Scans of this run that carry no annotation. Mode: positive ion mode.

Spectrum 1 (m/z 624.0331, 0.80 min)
(168.002;2)
(285.949;2)
(287.946;1)
(311.945;1)
(331.953;2)
(333.949;2)
(352.946;2)
(371.968;2)
(391.977;2)
(393.970;4)
(411.984;2)
(413.973;2)
(415.970;3)
(455.988;5)
(475.995;2)
(477.988;8)
(540.005;12)
(541.012;2)
(558.018;4)
(622.028;100)
(622.117;2)
(624.032;3)

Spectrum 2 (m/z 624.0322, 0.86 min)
(204.972;1)
(269.937;1)
(290.926;1)
(331.952;2)
(351.960;2)
(353.958;1)
(391.978;2)
(393.971;4)
(395.967;1)
(413.973;2)
(415.972;3)
(455.988;3)
(457.982;1)
(475.990;3)
(477.988;6)
(478.989;1)
(540.003;15)
(541.007;2)
(558.016;6)
(559.018;1)
(622.029;100)
(624.034;2)

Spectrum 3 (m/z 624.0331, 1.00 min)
(245.940;1)
(289.943;3)
(290.926;1)
(291.939;2)
(329.955;1)
(331.951;2)
(351.960;2)
(352.938;1)
(353.957;1)
(393.967;6)
(413.977;5)
(415.973;2)
(455.986;4)
(457.985;2)
(475.991;6)
(477.989;10)
(540.005;15)
(541.010;2)
(558.016;6)
(559.021;1)
(622.029;100)
(624.032;3)

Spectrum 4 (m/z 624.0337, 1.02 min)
(267.939;1)
(268.983;1)
(287.946;2)
(289.941;3)
(290.924;1)
(311.951;1)
(331.954;2)
(332.938;1)
(351.960;2)
(373.960;1)
(393.967;3)
(413.978;2)
(415.975;2)
(455.988;3)
(457.987;2)
(475.990;4)
(477.988;6)
(540.006;14)
(541.008;2)
(558.015;4)
(622.029;100)
(624.034;4)

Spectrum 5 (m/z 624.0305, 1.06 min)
(122.991;1)
(247.941;1)
(274.939;1)
(287.948;1)
(289.946;1)
(290.930;2)
(291.937;1)
(331.957;3)
(351.962;2)
(393.971;5)
(413.978;4)
(415.976;2)
(435.984;1)
(455.986;3)
(475.993;4)
(477.990;7)
(520.001;1)
(540.006;13)
(541.008;2)
(558.013;7)
(622.028;100)
(624.033;2)

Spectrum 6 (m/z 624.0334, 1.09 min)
(125.992;1)
(289.945;3)
(290.927;1)
(309.951;1)
(331.950;1)
(333.944;1)
(349.964;2)
(351.963;4)
(373.965;2)
(393.969;4)
(395.964;1)
(411.977;1)
(413.975;3)
(415.973;2)
(455.985;4)
(475.994;3)
(477.989;5)
(540.006;13)
(541.008;2)
(558.017;6)
(622.029;100)
(624.030;2)

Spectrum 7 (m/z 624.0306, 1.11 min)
(247.930;1)
(267.937;2)
(289.943;2)
(290.927;2)
(291.940;2)
(292.921;1)
(329.958;1)
(331.954;3)
(333.949;1)
(351.956;2)
(393.969;4)
(413.978;3)
(414.967;1)
(415.968;3)
(455.987;4)
(475.992;4)
(477.990;8)
(540.006;17)
(541.003;2)
(558.018;7)
(622.028;100)
(624.033;4)

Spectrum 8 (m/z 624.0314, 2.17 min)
(269.933;1)
(289.944;2)
(290.926;1)
(331.951;3)
(351.960;1)
(352.946;1)
(354.935;1)
(373.961;2)
(391.976;1)
(393.970;4)
(395.967;1)
(413.978;1)
(415.973;2)
(455.986;2)
(475.992;4)
(477.990;6)
(540.005;16)
(541.008;2)
(558.019;5)
(559.028;1)
(622.030;100)
(624.035;2)

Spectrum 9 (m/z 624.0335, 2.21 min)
(274.932;2)
(287.947;2)
(289.942;4)
(290.924;1)
(331.955;2)
(349.963;2)
(351.957;3)
(373.964;2)
(393.970;5)
(395.966;2)
(411.982;1)
(413.975;3)
(415.970;3)
(455.987;5)
(457.973;2)
(475.993;4)
(477.986;7)
(540.005;15)
(541.013;3)
(558.013;6)
(622.029;100)
(624.033;2)

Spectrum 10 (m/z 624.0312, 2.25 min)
(125.990;2)
(274.930;1)
(287.950;2)
(289.943;2)
(290.929;2)
(291.940;1)
(303.048;2)
(311.948;1)
(329.956;1)
(331.953;3)
(393.969;4)
(413.974;3)
(415.970;3)
(455.985;4)
(457.983;2)
(475.991;4)
(477.987;7)
(540.005;13)
(541.006;3)
(558.016;5)
(622.029;100)
(624.030;3)

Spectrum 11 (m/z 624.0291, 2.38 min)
(289.942;2)
(291.939;2)
(329.961;1)
(331.955;2)
(333.948;1)
(351.959;2)
(353.954;1)
(373.962;1)
(393.967;4)
(395.963;1)
(413.977;2)
(415.969;3)
(455.984;4)
(475.992;4)
(477.989;6)
(478.996;2)
(540.005;17)
(541.005;1)
(542.023;1)
(558.014;3)
(559.011;1)
(622.029;100)

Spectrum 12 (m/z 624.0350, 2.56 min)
(125.991;1)
(269.940;2)
(274.933;1)
(287.946;1)
(289.944;2)
(291.942;1)
(311.943;1)
(331.957;3)
(333.950;1)
(353.954;1)
(393.972;4)
(413.976;2)
(415.972;3)
(455.984;5)
(475.991;4)
(477.989;5)
(520.001;1)
(540.005;17)
(541.006;2)
(558.014;7)
(622.029;100)
(624.031;4)

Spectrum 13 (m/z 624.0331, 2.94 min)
(267.942;1)
(269.936;1)
(287.946;2)
(290.929;1)
(331.955;2)
(349.966;2)
(351.963;1)
(353.956;2)
(354.935;1)
(393.970;4)
(413.971;2)
(415.974;3)
(455.987;2)
(457.986;2)
(475.994;4)
(477.991;5)
(478.988;2)
(540.003;13)
(541.005;3)
(558.016;3)
(622.028;100)
(624.035;2)

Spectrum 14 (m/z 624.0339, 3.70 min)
(268.984;1)
(269.935;1)
(289.942;2)
(290.927;1)
(311.948;2)
(331.953;2)
(351.959;3)
(354.938;1)
(373.964;1)
(393.970;4)
(411.978;1)
(413.976;3)
(415.971;2)
(455.987;4)
(457.984;1)
(475.992;3)
(477.989;9)
(540.004;12)
(541.003;2)
(558.014;6)
(622.029;100)
(624.036;2)

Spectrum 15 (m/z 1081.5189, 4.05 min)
(145.028;16)
(177.055;100)
(178.058;7)
(179.068;6)
(243.097;5)
(305.102;17)
(323.107;7)

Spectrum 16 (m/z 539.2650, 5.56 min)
(259.077;6)
(335.155;4)
(537.302;100)

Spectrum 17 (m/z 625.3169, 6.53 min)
(145.101;4)
(191.107;11)
(192.111;6)
(209.119;8)
(247.931;5)
(269.136;10)
(269.937;6)
(351.959;5)
(371.171;4)
(393.975;8)
(413.980;6)
(455.984;5)
(475.989;5)
(477.995;6)
(478.984;5)
(540.005;15)
(541.011;6)
(558.016;12)
(622.028;100)
(623.031;46)

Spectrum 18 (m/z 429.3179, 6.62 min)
(311.294;11)
(312.304;4)
(429.318;100)

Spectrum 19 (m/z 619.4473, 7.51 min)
(108.087;17)
(125.991;29)
(331.952;23)
(351.957;20)
(393.969;23)
(413.976;21)
(415.969;14)
(455.989;36)
(475.998;14)
(477.989;44)
(540.005;100)
(541.009;22)
(558.014;47)

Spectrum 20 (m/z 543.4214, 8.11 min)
(156.066;4)
(183.064;6)
(240.124;4)
(258.136;13)
(370.257;13)
(371.259;6)
(482.383;8)
(543.421;100)

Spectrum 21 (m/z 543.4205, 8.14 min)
(139.076;15)
(156.065;7)
(167.070;14)
(183.066;20)
(185.081;28)
(197.080;5)
(240.121;13)
(258.135;15)
(259.135;5)
(328.210;5)
(370.257;20)
(371.265;7)
(434.252;6)
(482.383;9)
(483.385;9)
(543.422;100)

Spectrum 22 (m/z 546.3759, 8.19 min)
(109.064;4)
(165.054;12)
(165.091;4)
(183.066;24)
(185.080;4)
(209.082;4)
(377.189;6)
(432.232;5)
(434.249;20)
(435.253;8)
(437.212;8)
(489.318;9)
(490.319;5)
(543.420;17)
(544.358;12)
(544.423;19)
(546.374;100)

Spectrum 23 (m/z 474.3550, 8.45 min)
(201.082;2)
(250.104;2)
(360.213;2)
(361.195;3)
(362.230;15)
(363.233;2)
(472.334;3)
(474.355;100)

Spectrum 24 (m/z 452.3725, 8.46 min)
(136.112;11)
(137.115;3)
(150.093;4)
(155.107;5)
(164.106;6)
(182.118;3)
(189.017;5)
(190.090;2)
(192.104;5)
(210.113;16)
(211.116;5)
(228.121;4)
(301.141;24)
(302.145;3)
(413.265;100)
(414.268;22)

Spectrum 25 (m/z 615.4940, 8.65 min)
(107.085;55)
(109.104;66)
(121.103;38)
(123.117;44)
(147.116;58)
(149.132;94)
(245.230;40)
(259.211;56)
(261.221;44)
(335.253;84)
(337.273;100)
(338.275;45)
(541.465;36)
(597.482;67)
(613.442;36)

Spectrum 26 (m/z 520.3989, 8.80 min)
(131.087;5)
(149.096;12)
(181.120;4)
(190.122;11)
(191.106;28)
(192.109;6)
(208.133;3)
(209.116;10)
(232.133;21)
(237.116;4)
(250.144;100)
(251.146;21)
(252.150;3)
(278.139;30)
(279.141;5)
(296.149;20)
(297.152;6)
(362.265;4)
(408.278;11)
(409.278;4)
(520.398;76)

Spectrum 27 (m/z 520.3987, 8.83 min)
(149.096;8)
(163.112;5)
(190.122;9)
(191.108;11)
(192.110;4)
(208.057;3)
(208.132;6)
(209.119;8)
(210.116;3)
(232.132;13)
(233.134;4)
(250.143;100)
(251.146;22)
(252.151;4)
(278.139;35)
(279.142;5)
(296.149;13)
(362.269;3)
(408.272;13)
(409.274;7)
(520.398;70)

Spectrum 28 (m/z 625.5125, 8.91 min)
(264.124;10)
(331.952;7)
(393.968;6)
(413.971;6)
(475.996;5)
(477.991;8)
(478.985;7)
(540.004;14)
(558.019;8)
(622.030;100)
(622.464;10)
(623.032;48)
(623.464;14)

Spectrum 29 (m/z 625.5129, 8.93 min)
(192.138;6)
(247.932;8)
(264.122;8)
(265.128;5)
(288.933;5)
(289.946;6)
(290.931;6)
(393.968;6)
(413.981;5)
(477.987;8)
(540.005;21)
(541.011;9)
(558.017;5)
(622.026;100)
(623.032;48)

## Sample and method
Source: Capsicum annuum
MS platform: maXis
Study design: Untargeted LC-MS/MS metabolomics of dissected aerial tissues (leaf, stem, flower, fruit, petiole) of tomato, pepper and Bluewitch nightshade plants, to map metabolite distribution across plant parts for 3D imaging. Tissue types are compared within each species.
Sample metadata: method: maXis QTOF, C18, positive mode; material: dry fruit
Project: 3D Nightshade MaXis
Tags: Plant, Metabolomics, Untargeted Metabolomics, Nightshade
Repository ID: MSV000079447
